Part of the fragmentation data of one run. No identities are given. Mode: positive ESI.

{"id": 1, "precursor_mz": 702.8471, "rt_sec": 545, "ms2": {"158.9655": 22, "158.9831": 13, "184.0686": 11, "185.9933": 13, "200.9467": 7, "226.9511": 100, "226.9888": 14, "227.9586": 15, "228.9660": 11, "265.9568": 7, "294.9367": 23, "296.9520": 9, "298.9134": 13, "307.2213": 9, "310.9299": 7, "326.9075": 10, "361.3033": 9, "362.9256": 19, "363.9322": 19, "393.2961": 13, "424.9251": 9, "430.8820": 10, "430.9149": 14, "438.4999": 9, "462.8540": 9, "471.8285": 9, "488.8911": 10, "502.8771": 8, "503.4307": 9, "521.8366": 7, "526.4520": 9, "568.8105": 9, "582.8697": 10, "597.3486": 12, "651.8422": 10, "694.8699": 9}}

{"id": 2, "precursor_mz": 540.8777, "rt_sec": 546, "ms2": {"158.9635": 12, "165.8462": 4, "190.1065": 10, "191.0269": 14, "200.9517": 100, "202.1084": 7, "223.0548": 11, "226.9504": 24, "252.8869": 15, "265.9543": 8, "275.1622": 8, "291.2125": 7, "311.1729": 12, "414.9673": 4, "475.1209": 6, "498.2479": 10, "510.3456": 13, "538.2819": 12, "538.3742": 10}}

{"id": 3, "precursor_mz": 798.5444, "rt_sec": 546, "ms2": {"135.1164": 8, "158.9635": 5, "184.0743": 100, "185.0738": 17, "201.1646": 8, "222.1017": 5, "226.9534": 5, "238.0837": 5, "261.1050": 6, "283.1924": 5, "290.1810": 5, "294.9431": 5, "295.1585": 5, "310.9097": 6, "323.0553": 5, "329.2406": 8, "331.2336": 6, "350.2423": 7, "355.1121": 6, "388.8460": 9, "393.0288": 6, "439.5144": 6, "443.9439": 7, "463.3307": 6, "482.3438": 6, "483.3549": 5, "514.8920": 6, "515.8904": 8, "591.4289": 10, "592.4235": 6, "692.8693": 7, "745.6136": 6, "764.5624": 9, "780.5555": 5, "794.4959": 9, "795.5873": 5}}

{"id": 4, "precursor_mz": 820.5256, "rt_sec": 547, "ms2": {"158.9635": 7, "184.0754": 10, "187.0103": 6, "226.9512": 11, "260.0642": 6, "319.1077": 6, "358.2204": 6, "373.1609": 6, "398.8937": 6, "421.9000": 6, "427.2473": 6, "486.3220": 9, "499.2968": 7, "514.8869": 6, "515.2770": 10, "516.2610": 13, "516.3245": 7, "544.2762": 8, "554.3237": 13, "555.3981": 6, "613.4082": 39, "614.4053": 10, "637.4977": 7, "638.4941": 7, "645.3943": 11, "687.4371": 6, "744.4512": 7, "761.4666": 13, "762.4944": 8, "763.5004": 7, "801.6387": 6, "803.5500": 7, "817.4901": 100, "817.7956": 7, "818.0204": 8, "818.4894": 86}}

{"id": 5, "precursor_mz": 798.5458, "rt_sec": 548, "ms2": {"119.0846": 10, "131.0824": 10, "155.0731": 15, "155.0904": 12, "161.0956": 10, "173.1286": 15, "174.1382": 13, "181.1002": 10, "184.0735": 100, "185.0792": 10, "226.9458": 15, "240.1854": 11, "242.9289": 11, "243.9381": 11, "267.2082": 10, "283.1051": 10, "294.9359": 10, "331.2279": 11, "361.2737": 11, "362.9248": 10, "393.0205": 10, "393.2375": 10, "404.9097": 10, "416.3098": 10, "418.9411": 11, "447.9064": 15, "482.3573": 20, "591.4324": 20, "592.8055": 11, "635.4547": 15, "673.4874": 9, "734.5575": 10, "737.5162": 13, "758.6297": 11, "780.5804": 11, "794.4987": 18}}

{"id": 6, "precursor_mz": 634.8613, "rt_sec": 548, "ms2": {"129.0578": 9, "133.1043": 8, "135.0816": 10, "135.1163": 8, "155.0881": 11, "157.1044": 11, "158.9623": 13, "160.9668": 9, "173.1312": 11, "174.9506": 8, "175.1455": 11, "179.0891": 9, "185.1289": 13, "199.1456": 10, "200.9527": 11, "201.1703": 9, "213.1603": 12, "223.1051": 8, "225.1609": 17, "226.9519": 100, "226.9781": 10, "259.2109": 9, "267.2050": 9, "268.2209": 9, "286.2177": 8, "294.9474": 7, "331.2243": 12, "333.2537": 9, "404.9297": 8, "477.3396": 7, "488.3112": 8, "497.2616": 10, "509.3384": 8, "523.3524": 8, "538.3967": 7, "571.4963": 7}}

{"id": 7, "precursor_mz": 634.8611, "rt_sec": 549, "ms2": {"90.9771": 9, "121.0976": 12, "158.1064": 11, "158.9644": 29, "161.0958": 11, "200.9472": 9, "226.9522": 100, "227.9525": 10, "273.2607": 8, "277.1398": 10, "279.2011": 7, "286.7164": 6, "288.9347": 7, "294.9367": 27, "294.9617": 12, "299.1998": 6, "324.1865": 8, "329.2369": 8, "336.9259": 9, "359.2531": 7, "362.9367": 6, "375.2512": 11, "385.2868": 10, "393.2812": 8, "410.8988": 6, "425.2544": 7, "430.9109": 14, "436.9022": 8, "479.3945": 6, "507.0463": 6, "573.8733": 7, "616.4406": 7, "616.5197": 6, "633.1245": 9, "633.1633": 10, "633.2698": 6}}

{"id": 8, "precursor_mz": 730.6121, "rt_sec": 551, "ms2": {"158.9607": 8, "200.9526": 9, "216.9209": 12, "226.9497": 11, "226.9831": 7, "243.9442": 7, "257.1323": 8, "262.9280": 8, "301.1372": 11, "320.8623": 8, "326.8755": 9, "352.8987": 7, "357.2374": 8, "361.3152": 8, "362.9285": 9, "363.3267": 7, "364.2604": 8, "378.9221": 8, "388.8572": 8, "389.8429": 7, "392.9296": 7, "393.2531": 8, "393.2975": 100, "394.3009": 24, "395.2922": 9, "404.9175": 9, "406.9223": 8, "409.2058": 9, "446.8960": 8, "465.3241": 10, "465.8953": 8, "488.8917": 9, "526.8409": 7, "543.3999": 8, "557.8294": 7, "656.2762": 8}}

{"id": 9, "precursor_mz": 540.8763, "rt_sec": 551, "ms2": {"135.0018": 12, "158.9632": 12, "173.0809": 15, "177.1157": 15, "189.0896": 14, "200.9522": 100, "200.9978": 14, "209.0820": 11, "218.9215": 7, "226.9479": 13, "265.1820": 14, "265.9571": 18, "267.8722": 11, "270.8706": 12, "283.2858": 16, "294.9290": 12, "330.1689": 9, "405.3261": 14, "447.7125": 5, "457.3479": 11, "484.2647": 13, "496.2856": 8, "538.4196": 8, "538.6011": 11, "539.3518": 18}}

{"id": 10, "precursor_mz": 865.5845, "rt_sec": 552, "ms2": {"184.0729": 37, "226.9513": 20, "242.9288": 11, "261.0821": 10, "294.9460": 11, "352.8873": 10, "357.1960": 10, "362.9350": 10, "381.2810": 10, "388.8453": 11, "393.2994": 46, "394.2978": 31, "397.2253": 9, "410.2772": 12, "420.8984": 15, "443.3171": 11, "468.8250": 14, "472.9016": 10, "495.1865": 11, "495.3001": 100, "495.4721": 11, "496.3043": 26, "496.3963": 16, "497.3040": 26, "514.3132": 10, "557.8857": 14, "566.8975": 11, "577.4106": 11, "584.3077": 10, "591.8607": 9, "592.1948": 12, "592.8293": 10, "665.3361": 12, "752.8409": 12, "762.8173": 12, "854.8262": 11}}

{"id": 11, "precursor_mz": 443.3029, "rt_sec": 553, "ms2": {"106.9494": 14, "150.9084": 19, "167.0993": 13, "218.1070": 7, "224.8805": 9, "262.9509": 9, "316.1567": 7, "389.3069": 10, "390.3308": 19, "406.6941": 5, "410.8666": 8, "411.2902": 100, "412.2923": 30, "412.3363": 5, "413.2889": 22, "414.3067": 16, "439.8065": 7, "441.2225": 9, "441.3103": 11, "441.5068": 17}}

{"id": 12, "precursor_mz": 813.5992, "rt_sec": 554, "ms2": {"150.1246": 13, "158.9633": 11, "187.0865": 9, "200.9539": 10, "226.9527": 23, "270.9857": 7, "336.2286": 11, "336.9311": 35, "343.1942": 7, "362.9404": 8, "363.2134": 13, "375.9340": 8, "393.2928": 17, "394.2957": 9, "399.2037": 10, "402.9342": 11, "404.9090": 9, "404.9356": 19, "406.0121": 11, "430.9121": 11, "443.3097": 100, "444.3116": 32, "445.3264": 8, "457.1698": 8, "472.8375": 9, "472.9079": 11, "483.9063": 9, "487.6962": 9, "494.8022": 7, "537.1466": 6, "594.9838": 9, "617.4640": 10, "650.8840": 8, "722.9218": 8, "751.8378": 9, "810.5889": 6}}

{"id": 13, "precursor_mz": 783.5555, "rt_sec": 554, "ms2": {"104.1098": 13, "134.9985": 12, "140.9639": 11, "174.9508": 15, "184.0722": 100, "185.0803": 13, "200.9583": 23, "216.9270": 16, "226.9518": 24, "242.9261": 10, "277.0703": 13, "285.9285": 11, "335.8711": 16, "362.9252": 10, "393.0959": 10, "393.2999": 56, "404.9152": 12, "413.2654": 40, "414.2724": 13, "415.2754": 25, "416.7205": 12, "419.3775": 10, "430.9079": 15, "440.2072": 11, "446.8846": 12, "472.9111": 11, "498.9144": 14, "514.8829": 39, "540.8985": 11, "582.9001": 20, "634.8434": 11, "642.8867": 11, "647.5526": 12, "717.4902": 12, "719.8483": 14, "764.5585": 22}}

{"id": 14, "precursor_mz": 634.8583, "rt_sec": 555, "ms2": {"90.9796": 9, "120.9859": 10, "146.9978": 10, "158.9627": 34, "169.1221": 15, "171.1155": 13, "179.1717": 9, "187.1408": 8, "191.1807": 11, "216.9297": 6, "226.9513": 100, "227.8835": 10, "227.9590": 12, "228.9620": 14, "243.2113": 8, "267.2049": 11, "284.2112": 6, "285.2139": 21, "294.9496": 11, "317.2224": 11, "321.2083": 11, "333.2390": 11, "378.9090": 11, "390.2989": 14, "403.1176": 10, "430.9199": 7, "441.8576": 7, "465.3500": 9, "483.3850": 10, "496.8223": 8, "517.9260": 9, "518.0392": 7, "556.8524": 7, "559.2265": 9, "631.5326": 6, "633.1490": 9}}

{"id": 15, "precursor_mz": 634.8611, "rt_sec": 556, "ms2": {"109.0669": 6, "109.1064": 9, "119.0474": 11, "129.9806": 7, "133.0994": 7, "147.1109": 11, "149.1358": 8, "151.1451": 7, "158.9656": 26, "161.1281": 6, "173.1360": 7, "179.0620": 7, "183.1031": 6, "189.1631": 7, "226.9504": 100, "227.9615": 7, "237.1074": 6, "241.1604": 7, "242.9376": 6, "251.1862": 8, "263.2373": 6, "265.1360": 6, "280.9086": 10, "283.1994": 8, "294.9388": 12, "345.2385": 8, "359.2726": 6, "361.2606": 8, "362.8481": 8, "362.9287": 8, "371.3625": 11, "378.2630": 7, "397.0699": 6, "499.2683": 6, "544.4430": 6, "633.2977": 7}}

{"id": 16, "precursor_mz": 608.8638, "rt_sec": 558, "ms2": {"158.9680": 14, "174.9500": 14, "200.9516": 100, "201.9463": 13, "202.9005": 12, "202.9515": 18, "226.9509": 14, "268.9407": 14, "310.9293": 13, "311.9373": 9, "336.9248": 31, "355.0542": 7, "362.9235": 9, "393.2946": 12, "406.8447": 12, "446.8945": 10, "447.9301": 12, "476.8641": 6, "525.8393": 10, "531.4721": 11, "573.8613": 12, "607.2964": 14, "607.3356": 9}}

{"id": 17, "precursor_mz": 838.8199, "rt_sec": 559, "ms2": {"158.9630": 12, "200.9508": 28, "214.9554": 13, "226.9527": 100, "294.9366": 22, "361.8899": 12, "362.9321": 62, "363.9284": 14, "423.2775": 12, "430.9167": 91, "431.9085": 17, "434.9689": 11, "439.1419": 11, "453.5164": 10, "498.9104": 50, "499.8247": 11, "499.8959": 23, "560.3085": 15, "566.8893": 13, "567.8569": 12, "567.9233": 9, "573.1570": 8, "608.8729": 10, "614.5333": 9, "634.9174": 16, "636.6581": 13, "643.8743": 16, "669.1703": 8, "702.8772": 9, "706.9034": 8, "708.5129": 16, "768.4774": 15, "772.5211": 9, "834.5701": 11, "835.3406": 11, "836.5087": 15}}

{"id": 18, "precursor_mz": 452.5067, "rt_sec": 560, "ms2": {"200.9524": 78, "228.2679": 89, "242.2807": 63, "246.1152": 72, "256.3125": 87, "270.3235": 89, "270.9194": 59, "285.3324": 93, "327.1738": 35, "328.9365": 67, "349.2104": 78, "382.2916": 96, "450.2800": 100, "450.3434": 96}}

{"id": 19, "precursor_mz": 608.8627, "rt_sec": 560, "ms2": {"124.0032": 22, "197.9815": 11, "198.9852": 16, "200.9520": 100, "201.9523": 15, "203.2553": 11, "218.9684": 8, "226.9495": 27, "237.1014": 5, "238.9682": 17, "242.9409": 14, "250.1120": 10, "265.1881": 9, "265.9665": 11, "267.9402": 9, "268.9428": 9, "336.9295": 14, "362.9090": 8, "375.9638": 9, "409.2817": 7, "430.8117": 14, "463.2180": 15, "470.3167": 14, "514.8951": 13, "518.8223": 13, "541.3599": 8, "605.4109": 8, "606.3073": 14}}

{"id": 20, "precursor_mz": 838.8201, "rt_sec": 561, "ms2": {"184.0820": 14, "216.9234": 10, "226.9534": 54, "294.9391": 15, "304.9822": 16, "310.9156": 12, "336.9322": 12, "362.9265": 100, "363.9142": 14, "418.2114": 18, "421.3428": 23, "422.0417": 10, "430.9139": 86, "431.9151": 12, "432.9153": 20, "446.8825": 17, "460.2414": 12, "498.9010": 15, "499.9089": 11, "556.8558": 11, "566.8840": 23, "567.8186": 16, "570.3918": 15, "635.2626": 12, "638.9647": 11, "664.8217": 18, "702.8663": 13, "709.8480": 11, "727.8129": 17, "738.7797": 14, "744.8614": 14, "771.8736": 13, "798.6187": 13, "801.3262": 13, "821.6497": 10, "835.8752": 13}}

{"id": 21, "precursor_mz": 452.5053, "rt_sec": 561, "ms2": {"158.9704": 90, "162.9317": 72, "200.9579": 56, "221.1203": 51, "226.9407": 59, "242.1690": 59, "243.2821": 61, "270.3201": 51, "319.1528": 93, "345.2016": 39, "383.2609": 38, "385.2349": 100, "387.1747": 46, "391.2501": 72, "394.1369": 41, "413.2649": 43, "450.2924": 56}}

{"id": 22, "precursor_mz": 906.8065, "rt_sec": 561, "ms2": {"158.9554": 11, "226.9481": 55, "227.9641": 19, "242.9222": 18, "256.9563": 14, "270.9684": 13, "294.9314": 16, "306.8793": 19, "315.0243": 13, "329.2467": 19, "362.9243": 31, "363.9374": 16, "364.9274": 13, "401.9467": 16, "415.2903": 13, "428.8434": 15, "430.9157": 100, "430.9891": 22, "431.9085": 24, "432.9124": 13, "498.9017": 53, "499.9178": 15, "509.9034": 21, "524.1346": 12, "524.9094": 14, "561.8544": 16, "565.8428": 16, "566.8901": 32, "592.8138": 12, "693.8625": 16, "701.3107": 15, "704.8673": 14, "766.4260": 14, "776.4861": 15, "836.5312": 12, "855.8259": 17}}

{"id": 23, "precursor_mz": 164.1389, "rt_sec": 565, "ms2": {"106.0641": 9, "107.0723": 10, "108.0863": 9, "115.0560": 14, "118.0640": 7, "119.0670": 13, "120.0834": 18, "131.0756": 9, "132.0846": 12, "134.0963": 74, "134.9244": 10, "135.1043": 100, "135.1256": 27, "136.1098": 14, "144.9278": 9, "145.9430": 8, "148.1118": 13, "149.1206": 25, "162.1304": 12}}

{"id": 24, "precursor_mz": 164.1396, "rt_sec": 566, "ms2": {"92.0478": 12, "103.0546": 10, "105.0725": 11, "106.0642": 12, "108.0823": 8, "109.0839": 15, "117.0693": 7, "118.0640": 16, "120.0806": 27, "121.0845": 6, "134.0974": 69, "135.1042": 100, "136.1111": 13, "137.0829": 5, "144.0834": 8, "146.0994": 7, "146.9473": 7, "148.1082": 16, "149.1181": 40, "151.0282": 11, "162.1293": 12, "164.1425": 32}}

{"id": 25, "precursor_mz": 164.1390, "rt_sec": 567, "ms2": {"118.0574": 10, "120.0814": 30, "120.1162": 10, "121.0881": 21, "122.0916": 13, "132.0822": 9, "133.0721": 6, "134.0974": 100, "135.1048": 76, "135.1671": 4, "136.1086": 14, "137.1479": 6, "139.0915": 8, "146.0775": 10, "148.1124": 22, "149.1199": 29, "150.1256": 7, "162.1264": 7}}

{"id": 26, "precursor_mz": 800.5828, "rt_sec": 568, "ms2": {"104.1076": 43, "129.9887": 32, "132.1028": 49, "136.0710": 31, "158.9670": 35, "184.0689": 27, "226.9495": 100, "227.9556": 43, "243.9380": 25, "259.9001": 27, "310.9199": 35, "325.0539": 35, "326.9008": 25, "336.1808": 49, "336.9146": 27, "362.9282": 29, "363.9301": 27, "388.9396": 40, "395.9037": 33, "403.2733": 30, "424.1466": 31, "446.9002": 27, "515.8987": 39, "524.8375": 29, "558.8781": 27, "582.8705": 33, "592.8247": 29, "652.8953": 26, "663.4844": 38, "677.8532": 28, "719.8527": 31, "739.4250": 27, "741.4395": 35, "796.4902": 29, "797.4884": 31, "797.5322": 39}}

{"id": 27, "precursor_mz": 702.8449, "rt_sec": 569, "ms2": {"158.9612": 17, "200.9498": 8, "224.9399": 7, "226.9501": 100, "227.9616": 8, "247.1344": 9, "267.1138": 8, "275.0826": 7, "289.1441": 8, "294.9376": 15, "296.9935": 7, "319.2459": 6, "343.1347": 10, "354.0886": 6, "354.8979": 7, "362.8505": 6, "362.9273": 46, "363.9225": 8, "364.8608": 8, "387.8885": 8, "430.9117": 23, "431.3454": 7, "431.9160": 6, "433.3316": 7, "446.8161": 8, "450.8721": 6, "466.5356": 9, "498.8941": 8, "523.3341": 8, "554.3286": 7, "564.1883": 6, "566.8575": 6, "586.4121": 8, "625.9186": 9, "639.2830": 8, "699.6476": 7}}

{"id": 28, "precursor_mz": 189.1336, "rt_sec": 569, "ms2": {"107.0192": 6, "108.9051": 11, "118.0617": 13, "119.0737": 15, "122.0916": 12, "132.0731": 12, "134.0964": 100, "135.0930": 11, "144.0808": 13, "145.0858": 15, "147.1016": 12, "148.1122": 17, "149.1176": 76, "156.0833": 17, "157.0720": 12, "159.0912": 39, "174.1093": 11}}

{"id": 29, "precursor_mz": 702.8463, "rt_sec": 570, "ms2": {"158.9646": 12, "200.9473": 5, "215.1194": 6, "226.9522": 100, "227.9546": 7, "228.9546": 14, "256.1826": 7, "275.1227": 6, "294.9408": 30, "296.9974": 5, "348.2490": 5, "360.8960": 7, "362.9265": 37, "363.1339": 5, "365.0363": 6, "366.9438": 7, "370.9614": 6, "378.9189": 7, "404.9182": 6, "421.1851": 5, "422.9063": 7, "430.8461": 6, "430.9154": 14, "431.9123": 5, "433.2288": 6, "433.3531": 5, "447.9112": 6, "496.9695": 6, "498.8963": 9, "540.8846": 7, "566.8916": 7, "572.8300": 6, "616.4064": 8, "631.0585": 5, "651.5140": 5, "692.8275": 5}}

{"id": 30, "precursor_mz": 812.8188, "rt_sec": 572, "ms2": {"129.9819": 12, "158.9637": 24, "184.0715": 100, "200.9475": 45, "226.9459": 28, "242.9319": 11, "249.1533": 15, "265.9622": 12, "294.9392": 15, "310.9128": 12, "329.2185": 11, "333.1734": 11, "335.8743": 12, "336.9233": 51, "337.9162": 15, "360.1358": 14, "362.9284": 10, "365.2296": 13, "393.2874": 33, "394.2917": 14, "396.9280": 11, "402.9336": 13, "404.9239": 13, "430.9108": 19, "447.3210": 12, "472.9025": 10, "598.8562": 16, "606.7933": 13, "626.3517": 12, "631.3173": 12, "650.8577": 13, "718.8065": 11, "745.9114": 12, "763.6202": 12, "770.8635": 11, "792.5980": 11}}

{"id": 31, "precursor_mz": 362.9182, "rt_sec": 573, "ms2": {"90.9787": 30, "122.9791": 25, "123.0807": 30, "158.9624": 100, "159.9556": 19, "179.1340": 18, "226.9531": 51, "230.0572": 25, "242.0544": 11, "261.1492": 15, "346.1747": 12, "351.7250": 19, "360.3731": 24, "361.2804": 34}}

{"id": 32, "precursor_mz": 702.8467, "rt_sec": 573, "ms2": {"158.9659": 21, "193.0836": 11, "200.9522": 9, "201.9635": 10, "217.0787": 10, "226.9502": 100, "229.0080": 10, "231.2269": 7, "265.9596": 9, "280.8987": 8, "284.9860": 8, "287.8826": 10, "293.9483": 7, "294.9419": 19, "309.1356": 8, "360.3240": 8, "362.9266": 36, "422.1807": 8, "430.9123": 18, "431.9250": 9, "466.5303": 8, "469.3759": 7, "497.3803": 7, "498.7349": 11, "498.8193": 7, "498.8977": 10, "502.8634": 8, "504.8602": 11, "522.0045": 11, "530.8535": 10, "597.2120": 7, "601.3433": 7, "603.3458": 13, "683.2200": 10, "684.2191": 8, "701.2210": 7}}

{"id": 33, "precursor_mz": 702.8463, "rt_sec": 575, "ms2": {"90.9757": 10, "158.9629": 19, "160.9716": 6, "176.9698": 8, "226.9499": 100, "227.0967": 5, "227.9611": 9, "228.8937": 5, "269.1404": 8, "276.9437": 6, "279.1971": 6, "281.1324": 5, "281.1725": 6, "294.9364": 34, "313.0707": 5, "353.9121": 6, "356.3460": 6, "356.9211": 6, "362.6930": 6, "362.9254": 24, "363.2883": 8, "382.1088": 11, "397.1932": 8, "401.2132": 5, "404.9170": 7, "410.8534": 9, "420.8862": 6, "430.9117": 16, "431.9153": 5, "441.2882": 7, "451.2011": 5, "556.8702": 7, "558.8679": 9, "589.0359": 6, "599.5296": 7, "700.4207": 5}}

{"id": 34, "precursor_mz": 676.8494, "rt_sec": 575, "ms2": {"158.9555": 18, "200.9553": 15, "226.9478": 59, "228.9539": 17, "239.9722": 11, "265.9621": 18, "268.9543": 12, "319.1992": 21, "333.9508": 29, "336.9242": 100, "337.9304": 13, "338.9262": 15, "339.1644": 20, "349.2253": 17, "378.8983": 16, "393.2921": 11, "404.9106": 70, "405.9186": 16, "409.2898": 14, "430.9171": 15, "442.3047": 13, "469.8679": 11, "471.1586": 13, "472.8319": 15, "472.9003": 50, "473.8884": 13, "475.3235": 11, "488.8910": 15, "492.8505": 16, "514.8796": 17, "532.4967": 16, "540.8849": 38, "586.4210": 15, "608.3231": 17, "608.8925": 21, "648.8658": 17}}

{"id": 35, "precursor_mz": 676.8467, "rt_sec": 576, "ms2": {"158.9634": 13, "159.9630": 13, "174.9501": 12, "200.9511": 100, "201.9605": 12, "202.9573": 12, "226.9487": 43, "243.9467": 15, "244.9206": 11, "265.9665": 16, "268.9435": 17, "270.9765": 23, "296.9584": 12, "310.9349": 15, "333.8995": 17, "336.9249": 84, "337.1585": 13, "337.9321": 12, "347.2899": 15, "362.2037": 11, "362.9369": 17, "378.9250": 24, "396.3047": 16, "401.9185": 11, "404.9155": 30, "405.9132": 15, "424.2725": 12, "430.9103": 13, "439.1414": 12, "458.8716": 15, "466.5483": 12, "516.8878": 17, "529.3458": 11, "530.4360": 13, "549.1896": 12, "674.5239": 12}}

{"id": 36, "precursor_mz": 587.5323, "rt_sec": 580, "ms2": {"107.9683": 86, "119.0932": 87, "158.9657": 94, "164.9194": 72, "174.9400": 83, "191.1366": 59, "200.9555": 83, "226.9489": 100, "227.9495": 66, "230.9610": 83, "242.9350": 52, "243.9374": 55, "245.9406": 66, "250.1972": 89, "250.8713": 72, "283.2020": 82, "296.9488": 62, "335.2216": 53, "338.9375": 48, "345.2021": 77, "349.1884": 53, "380.9546": 86, "381.9496": 66, "404.9112": 75, "406.9182": 68, "420.8902": 73, "430.9154": 65, "448.0409": 68, "469.9287": 65, "473.9062": 49, "498.9135": 49, "504.2933": 69, "540.8789": 61, "584.3847": 51, "585.4485": 68, "585.5447": 65}}

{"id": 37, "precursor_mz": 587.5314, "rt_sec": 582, "ms2": {"158.9642": 100, "173.1284": 34, "176.9673": 40, "200.9532": 43, "209.0847": 33, "210.1220": 52, "218.9155": 19, "225.1129": 46, "226.9518": 91, "243.9472": 33, "266.8795": 36, "271.9787": 55, "276.1199": 38, "278.1475": 35, "279.0510": 40, "280.8925": 36, "317.1973": 20, "336.9305": 40, "366.3218": 21, "371.1446": 28, "375.2621": 42, "376.9024": 29, "381.7668": 37, "427.2958": 37, "446.1514": 39, "451.3326": 38, "459.3459": 33, "519.2625": 22, "527.1879": 24, "572.4288": 21, "577.5062": 19, "579.6555": 32, "580.7916": 31, "585.4080": 37, "585.4869": 29, "585.5639": 30}}

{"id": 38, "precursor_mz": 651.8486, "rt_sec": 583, "ms2": {"104.9927": 13, "158.9628": 10, "174.9519": 11, "188.1084": 10, "191.0980": 15, "200.9525": 9, "226.9505": 100, "227.9597": 16, "230.9308": 10, "242.9380": 12, "244.9522": 9, "244.9803": 12, "251.1330": 10, "259.1626": 12, "261.1464": 8, "265.9651": 23, "293.0794": 10, "293.2157": 16, "308.8946": 8, "311.9311": 10, "312.9724": 10, "333.9402": 9, "352.1885": 8, "362.9355": 12, "378.9212": 13, "379.9221": 9, "380.8264": 12, "384.8683": 11, "415.3112": 11, "430.9195": 13, "472.9102": 15, "518.8544": 8, "539.8195": 9, "626.3714": 11, "648.6102": 10, "649.4600": 11}}

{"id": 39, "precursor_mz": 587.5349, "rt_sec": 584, "ms2": {"147.0412": 37, "158.9599": 64, "159.9609": 48, "184.8797": 38, "195.0607": 59, "200.9556": 100, "216.9237": 63, "226.9464": 53, "227.9495": 59, "228.9498": 58, "248.1114": 44, "264.9324": 47, "275.0957": 63, "275.8918": 61, "285.2553": 66, "315.1873": 33, "315.9510": 40, "336.9248": 96, "362.9170": 57, "365.1763": 40, "374.9423": 67, "391.2901": 53, "401.9474": 31, "404.9134": 39, "406.7857": 34, "409.1573": 37, "409.2177": 38, "459.2991": 62, "465.2553": 64, "498.4558": 30, "528.4453": 59, "540.2311": 50, "585.4340": 29}}

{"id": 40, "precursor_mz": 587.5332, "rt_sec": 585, "ms2": {"107.9519": 19, "158.9635": 27, "162.9475": 31, "200.9585": 27, "226.9525": 100, "227.9528": 24, "243.9370": 28, "249.1693": 26, "265.9639": 20, "272.3337": 11, "285.2490": 18, "294.9361": 19, "318.8694": 14, "320.8626": 17, "330.2451": 25, "336.9265": 69, "339.2348": 19, "340.0968": 27, "347.0539": 19, "354.2087": 18, "362.9213": 25, "380.9241": 19, "404.9019": 23, "409.1579": 24, "412.8940": 21, "439.3265": 31, "450.8936": 17, "462.3286": 19, "465.8699": 16, "472.8936": 19, "521.1288": 16, "527.4537": 17, "540.8889": 26, "554.3525": 33, "584.8041": 33}}

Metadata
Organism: Acropora yongei
Mass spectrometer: maXis
Preparation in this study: Coral tissue extracted in 70% methanol, amitriptyline standard added, methanol blanks on 96-well plates; UPLC C18 with maXis Q-TOF, positive ESI, data-dependent MS/MS.
Sample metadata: method: C18 UPLC, positive ESI, maXis Q-TOF; material: coral tissue extract; extract: 70% methanol
Title: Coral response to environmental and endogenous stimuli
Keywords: coral, bleaching, growth, ontogeny
Accession: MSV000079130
